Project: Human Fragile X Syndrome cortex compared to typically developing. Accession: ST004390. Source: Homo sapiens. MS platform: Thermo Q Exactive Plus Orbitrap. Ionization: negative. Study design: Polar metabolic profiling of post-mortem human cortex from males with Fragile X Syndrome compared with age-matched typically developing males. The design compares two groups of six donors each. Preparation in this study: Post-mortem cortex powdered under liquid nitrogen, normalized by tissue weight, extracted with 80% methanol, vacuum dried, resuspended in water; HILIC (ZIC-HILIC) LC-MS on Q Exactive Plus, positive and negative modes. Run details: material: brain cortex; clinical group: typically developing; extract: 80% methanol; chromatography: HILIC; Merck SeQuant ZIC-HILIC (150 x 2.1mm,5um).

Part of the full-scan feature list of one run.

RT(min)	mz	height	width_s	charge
7.98	457.137	3.4e5	13	-
7.98	336.111	1.7e5	10	1
7.98	397.116	9.9e4	16	-
7.98	428.130	9.7e4	11	-
7.98	343.051	5.4e4	23	-
7.98	404.014	4.2e4	13	-
7.98	246.956	3.5e4	13	-
7.98	373.173	3.5e4	14	-
8.00	85.028	2.7e5	24	-
8.00	276.057	2.1e5	15	-
8.00	136.051	1.7e5	13	-
8.00	94.924	1.4e5	23	-
8.00	98.966	1.1e5	19	-
8.00	157.051	1.1e5	6	-
8.00	171.066	1.0e5	6	-
8.00	72.008	8.9e4	13	-
8.00	91.029	8.7e4	4	-
8.00	456.141	8.7e4	13	-
8.00	232.102	8.4e4	15	-
8.00	189.077	6.6e4	13	-
8.00	175.061	6.2e4	6	-
8.00	221.066	5.2e4	14	-
8.00	375.154	5.2e4	10	-
8.00	247.955	4.9e4	14	-
8.00	187.061	4.3e4	6	-
8.00	216.068	4.3e4	6	-
8.00	82.040	4.1e4	9	-
8.00	318.131	3.5e4	23	-
8.00	262.074	3.5e4	6	-
8.01	366.121	1.0e5	10	-
8.01	243.027	9.9e4	21	-
8.01	346.126	4.4e4	19	-
8.03	294.070	3.5e5	14	1
8.03	191.067	3.2e5	17	-
8.03	110.071	2.9e5	16	-
8.03	137.035	2.0e5	14	-
8.03	226.048	1.3e5	19	-
8.03	145.050	1.3e5	11	-
8.03	232.082	1.1e5	21	-
8.03	190.017	1.1e5	19	-
